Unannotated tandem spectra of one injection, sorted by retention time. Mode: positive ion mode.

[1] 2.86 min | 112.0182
56.9654 | 441
61.0402 | 161
68.0081 | 265
70.9423 | 58
77.0133 | 701
84.0812 | 37
86.0184 | 218
88.0047 | 46
89.0023 | 999
98.0075 | 668
107.0128 | 46

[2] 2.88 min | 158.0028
56.9655 | 38
78.9975 | 213
97.0079 | 674
106.9921 | 621
120.0237 | 37
125.0025 | 999
130.0078 | 53
148.0183 | 68
158.0029 | 33

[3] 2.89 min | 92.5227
59.9616 | 76
60.9583 | 999
70.9668 | 182

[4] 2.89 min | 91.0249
56.9655 | 999
70.0135 | 36
79.0183 | 136
88.0234 | 127

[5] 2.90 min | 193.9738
58.0658 | 253
107.0493 | 185
135.0439 | 999

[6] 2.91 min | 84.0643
55.0548 | 33
56.0502 | 999
60.9583 | 69
67.0547 | 31
72.0284 | 55

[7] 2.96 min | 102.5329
56.9655 | 999
70.0131 | 100
79.0184 | 439
88.0236 | 242

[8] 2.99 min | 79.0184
56.9655 | 999
58.5052 | 59
63.9984 | 217
67.5105 | 121
71.4280 | 46
72.5490 | 30
76.5157 | 45
79.0218 | 313

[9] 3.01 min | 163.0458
56.9655 | 43
80.9455 | 330
84.9602 | 144
98.9559 | 99
105.0338 | 46
116.9663 | 518
122.0191 | 57
138.0342 | 44
139.9821 | 999
140.0297 | 842
163.0458 | 376

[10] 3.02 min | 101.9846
56.9655 | 999
70.0131 | 137
79.0184 | 595
88.0236 | 279

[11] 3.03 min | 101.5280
56.9654 | 999
70.0131 | 203
79.0183 | 560
88.0235 | 152

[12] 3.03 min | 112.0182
56.0501 | 42
56.9654 | 511
61.0404 | 158
68.0081 | 362
70.9424 | 54
77.0133 | 835
84.0812 | 42
86.0182 | 234
88.0046 | 40
88.0233 | 33
89.0023 | 999
97.0097 | 52
98.0076 | 671

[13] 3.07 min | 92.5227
60.9583 | 999
70.9674 | 130
76.0452 | 56
81.0148 | 121

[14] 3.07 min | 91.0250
56.9655 | 999
79.0185 | 135
88.0234 | 44

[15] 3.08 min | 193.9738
58.0658 | 246
107.0493 | 164
135.0439 | 999

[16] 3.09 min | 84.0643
56.0502 | 999
60.9584 | 35
67.0548 | 32

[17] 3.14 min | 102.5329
56.9655 | 999
70.0132 | 123
79.0184 | 459
88.0235 | 249

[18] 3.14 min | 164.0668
56.9654 | 75
72.0813 | 35
82.0140 | 135
100.0246 | 999
105.0337 | 71
116.9664 | 57
117.9661 | 69
118.0352 | 207
123.0402 | 97
136.0759 | 48
139.9821 | 58
140.9817 | 192
141.0246 | 455
164.0701 | 55

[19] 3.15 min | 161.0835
56.9655 | 400
60.9584 | 107
69.0704 | 42
72.0813 | 92
72.9377 | 44
78.9502 | 117
84.9600 | 268
95.0857 | 41
97.9917 | 112
113.9639 | 109
114.9709 | 164
120.0240 | 93
137.9868 | 334
138.0341 | 999

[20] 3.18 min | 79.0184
51.3131 | 47
56.9655 | 999
59.1146 | 44
61.0113 | 47
63.9983 | 312
67.5104 | 219
71.8913 | 49
76.5157 | 65
79.0218 | 801

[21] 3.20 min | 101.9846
56.9655 | 999
70.0132 | 141
79.0184 | 539
88.0235 | 270

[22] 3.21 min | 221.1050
90.9770 | 358
156.9741 | 137
174.9847 | 999
179.9901 | 82
198.0008 | 448

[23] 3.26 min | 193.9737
58.0658 | 260
107.0494 | 172
135.0439 | 999

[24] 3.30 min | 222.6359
72.0813 | 132
158.9696 | 62
174.9849 | 48
176.9804 | 999
181.9857 | 68
194.9910 | 143
199.9964 | 669

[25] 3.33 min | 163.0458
80.9455 | 298
84.9600 | 114
98.9559 | 90
105.0337 | 30
116.9663 | 490
122.0193 | 68
138.0340 | 65
139.9820 | 898
140.0297 | 999
163.0457 | 467

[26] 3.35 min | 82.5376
53.0392 | 32
55.0549 | 999
56.0503 | 36
56.9654 | 245
71.0296 | 351

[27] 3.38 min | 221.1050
90.9770 | 356
156.9740 | 109
174.9847 | 999
179.9900 | 63
198.0007 | 418

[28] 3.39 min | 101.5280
56.9654 | 999
70.0131 | 197
79.0183 | 562
88.0235 | 156

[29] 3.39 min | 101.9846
56.9655 | 999
70.0131 | 171
79.0183 | 542
88.0235 | 250

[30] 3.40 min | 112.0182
56.9655 | 583
61.0402 | 247
68.0080 | 323
70.0659 | 32
70.9425 | 60
77.0134 | 800
84.0812 | 91
86.0184 | 256
88.0046 | 60
89.0023 | 999
94.0658 | 41
98.0075 | 711

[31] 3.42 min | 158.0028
56.9655 | 36
78.9975 | 216
97.0079 | 656
106.9921 | 557
120.0234 | 49
125.0025 | 999
130.0079 | 81
148.0182 | 75
158.0030 | 34

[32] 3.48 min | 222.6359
55.0549 | 34
56.9654 | 31
72.0813 | 999
158.9696 | 60
174.9850 | 39
176.9804 | 887
181.9858 | 70
189.0797 | 41
193.1223 | 68
194.9910 | 111
199.9964 | 632
211.1276 | 95
212.0953 | 109

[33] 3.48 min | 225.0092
57.0706 | 44
72.0813 | 579
81.0700 | 38
84.9600 | 131
95.0858 | 35
101.9501 | 85
160.9666 | 37
176.9804 | 180
178.9766 | 999
183.9828 | 106
196.9609 | 44
196.9879 | 120
199.9949 | 76
201.9928 | 773

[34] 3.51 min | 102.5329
56.9655 | 999
70.0131 | 105
79.0183 | 415
88.0235 | 225

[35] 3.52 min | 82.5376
53.0394 | 32
55.0549 | 999
56.9654 | 142
71.0296 | 253
80.0349 | 44

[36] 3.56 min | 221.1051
90.9770 | 395
156.9741 | 144
174.9848 | 999
179.9902 | 80
198.0008 | 465

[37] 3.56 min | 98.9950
56.9654 | 999
71.0497 | 127
71.0609 | 40
71.9836 | 32
81.0703 | 45
82.0293 | 34
86.0401 | 33
87.0042 | 42
88.0049 | 31

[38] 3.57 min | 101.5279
56.9654 | 999
70.0131 | 190
79.0183 | 558
88.0235 | 164

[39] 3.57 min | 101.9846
56.9655 | 999
70.0131 | 135
79.0184 | 529
88.0235 | 240

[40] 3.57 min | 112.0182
56.9655 | 508
57.9357 | 52
61.0404 | 86
68.0082 | 292
77.0133 | 883
84.0813 | 61
86.0185 | 308
89.0024 | 999
98.0076 | 580

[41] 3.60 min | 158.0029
56.9655 | 42
78.9975 | 234
97.0079 | 658
106.9921 | 554
120.0237 | 50
125.0025 | 999
130.0079 | 70
148.0183 | 90
158.0031 | 33

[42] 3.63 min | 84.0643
55.0550 | 31
56.0502 | 999
57.0706 | 71
69.0579 | 34

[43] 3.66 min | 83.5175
55.0550 | 255
56.0502 | 999
64.9950 | 101

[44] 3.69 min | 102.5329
56.9655 | 999
70.0131 | 115
79.0184 | 439
88.0236 | 225

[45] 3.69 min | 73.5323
56.0502 | 999
56.0583 | 200
57.0342 | 418
57.0705 | 57
66.4046 | 47
69.4839 | 47

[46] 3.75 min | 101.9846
56.9655 | 999
70.0131 | 133
79.0184 | 513
88.0235 | 267

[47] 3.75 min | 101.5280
56.9655 | 999
70.0131 | 192
79.0183 | 527
88.0235 | 148

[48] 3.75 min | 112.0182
56.9655 | 533
61.0403 | 267
68.0081 | 423
70.8939 | 98
77.0133 | 999
84.0813 | 97
86.0183 | 364
89.0023 | 968
98.0075 | 502
107.0127 | 56

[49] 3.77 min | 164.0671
82.0142 | 166
84.9602 | 33
100.0246 | 999
116.9662 | 31
117.9662 | 71
118.0347 | 180
123.0400 | 134
140.0298 | 64
140.9817 | 121
141.0247 | 415

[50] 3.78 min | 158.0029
56.9654 | 41
78.9975 | 226
97.0079 | 722
106.9921 | 608
112.1123 | 32
120.0237 | 45
125.0025 | 999
130.0079 | 92
148.0184 | 95
158.0031 | 33

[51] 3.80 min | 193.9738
58.0658 | 255
107.0493 | 182
135.0439 | 999

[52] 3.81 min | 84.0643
56.0502 | 999
57.0705 | 43

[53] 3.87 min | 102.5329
56.9655 | 999
70.0130 | 100
79.0183 | 436
88.0235 | 215

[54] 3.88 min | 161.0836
56.9654 | 255
60.9584 | 75
78.9502 | 56
84.9602 | 195
95.0859 | 34
97.9915 | 41
105.0697 | 52
113.9637 | 49
114.9707 | 102
120.0234 | 106
137.9868 | 239
138.0341 | 999
161.0827 | 43

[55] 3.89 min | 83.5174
55.0549 | 144
56.0501 | 999
78.8759 | 116

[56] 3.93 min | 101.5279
56.9655 | 999
70.0131 | 188
79.0183 | 548
88.0235 | 158

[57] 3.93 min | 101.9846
56.9655 | 999
70.0131 | 147
79.0183 | 533
88.0235 | 255

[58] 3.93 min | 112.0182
56.9655 | 355
59.9308 | 37
61.0403 | 100
68.0081 | 371
77.0133 | 560
86.0184 | 203
88.0044 | 48
89.0023 | 999
98.0076 | 583

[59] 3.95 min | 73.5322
51.3858 | 53
56.0502 | 999
57.0343 | 309
59.1560 | 52

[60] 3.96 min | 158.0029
56.9654 | 45
78.9975 | 250
97.0079 | 687
106.9921 | 561
112.0756 | 32
115.0468 | 30
120.0236 | 54
125.0025 | 999
130.0080 | 105
148.0185 | 104
158.0032 | 36

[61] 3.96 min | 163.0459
80.9455 | 197
84.9601 | 81
98.9559 | 54
105.0338 | 36
116.9663 | 274
122.0192 | 76
138.0343 | 72
139.9820 | 522
140.0297 | 999
163.0457 | 485

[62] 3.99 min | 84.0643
56.0502 | 999
67.0548 | 65

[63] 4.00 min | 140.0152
56.9655 | 248
74.0969 | 999
80.9454 | 56
114.0892 | 94
116.9649 | 118
116.9721 | 84

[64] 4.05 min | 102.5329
56.9655 | 999
70.0131 | 121
79.0184 | 418
88.0235 | 197

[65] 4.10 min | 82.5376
55.0549 | 999
56.9655 | 945
71.0296 | 282

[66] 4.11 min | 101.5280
56.9655 | 999
70.0131 | 181
79.0183 | 559
88.0235 | 159

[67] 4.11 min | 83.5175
55.0550 | 165
56.0502 | 999
56.6545 | 132

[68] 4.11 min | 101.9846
56.9655 | 999
70.0131 | 125
79.0183 | 551
88.0235 | 215

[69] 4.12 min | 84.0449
56.0502 | 209
84.0448 | 999

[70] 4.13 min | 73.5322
55.5724 | 46
56.0502 | 999
57.0342 | 274
57.0706 | 48
58.5258 | 48
63.8984 | 47
71.3036 | 65

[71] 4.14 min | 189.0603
56.9654 | 287
84.9601 | 999
88.9530 | 715
102.9706 | 92
106.9632 | 104
114.9712 | 91
133.9889 | 97
142.9940 | 323
143.9970 | 82
147.9896 | 101
148.0185 | 78
165.0071 | 116
165.9828 | 130
166.0294 | 126

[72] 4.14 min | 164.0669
82.0142 | 176
100.0247 | 999
117.9661 | 33
118.0351 | 256
123.0404 | 178
139.9820 | 58
140.0298 | 72
140.9819 | 124
141.0247 | 362
141.0504 | 63

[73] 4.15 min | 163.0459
80.9455 | 173
84.9602 | 73
98.9560 | 46
116.9663 | 239
117.0700 | 32
122.0194 | 60
138.0343 | 72
139.9820 | 447
140.0297 | 999
145.0646 | 46
163.0458 | 579

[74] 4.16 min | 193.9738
58.0658 | 249
107.0494 | 168
135.0440 | 999

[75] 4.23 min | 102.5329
56.9655 | 999
70.0131 | 117
79.0184 | 432
88.0236 | 203

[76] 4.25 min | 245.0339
56.9654 | 174
84.9601 | 999
102.9705 | 150
120.9810 | 57
143.9969 | 67
165.9915 | 70
170.9839 | 59
174.9966 | 75
179.9886 | 95
184.9994 | 76
188.0229 | 60
194.0046 | 128
216.0182 | 63
222.0172 | 51

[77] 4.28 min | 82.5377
55.0549 | 999
56.9655 | 407
71.0296 | 383

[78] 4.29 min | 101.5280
56.9655 | 999
70.0131 | 185
79.0183 | 536
88.0235 | 153

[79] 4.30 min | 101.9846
56.9655 | 999
70.0131 | 149
79.0184 | 506
88.0235 | 266

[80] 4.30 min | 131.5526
60.9872 | 30
69.0706 | 38
78.9975 | 46
80.9930 | 45
86.0968 | 576
97.0079 | 135
99.0035 | 534
104.0089 | 38
122.0193 | 999

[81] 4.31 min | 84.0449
56.0502 | 222
84.0449 | 999

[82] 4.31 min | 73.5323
56.0502 | 999
56.0583 | 130
57.0342 | 310
57.0705 | 81
67.1905 | 77
71.7895 | 78
71.7928 | 58

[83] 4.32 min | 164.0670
82.0142 | 189
100.0246 | 999
118.0351 | 211
123.0405 | 139
140.0297 | 74
140.9820 | 87
141.0246 | 365

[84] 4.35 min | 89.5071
61.0291 | 182
70.0657 | 44
72.0450 | 107
72.0813 | 999

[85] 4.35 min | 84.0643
56.0502 | 999
67.0548 | 43

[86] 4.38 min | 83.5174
53.1063 | 116
56.0502 | 999
62.3053 | 150
71.5535 | 238
72.5721 | 116
74.9062 | 110

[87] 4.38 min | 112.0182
56.9655 | 435
60.9864 | 51
61.0404 | 107
68.0081 | 370
70.9307 | 44
70.9423 | 51
77.0133 | 734
84.0812 | 59
86.0184 | 248
89.0023 | 999
98.0076 | 369

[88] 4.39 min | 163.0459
80.9456 | 129
84.9603 | 56
105.0338 | 157
116.9664 | 172
122.0193 | 75
138.0339 | 69
139.9821 | 336
140.0297 | 999
163.0457 | 507

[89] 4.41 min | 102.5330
56.9655 | 999
70.0132 | 94
79.0183 | 427
88.0236 | 197

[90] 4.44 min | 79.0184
61.0113 | 230
63.9984 | 462
68.3606 | 61
71.8888 | 66
73.5121 | 55
77.2534 | 52
79.0218 | 999

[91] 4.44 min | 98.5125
56.9655 | 999

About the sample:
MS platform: Q Exactive Plus
Method: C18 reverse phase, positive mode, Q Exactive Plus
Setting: city
Extract: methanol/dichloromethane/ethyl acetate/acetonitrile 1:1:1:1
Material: backyard soil
State: OK
Title: Universtiy of Oklahoma USA soils 2019
Accession: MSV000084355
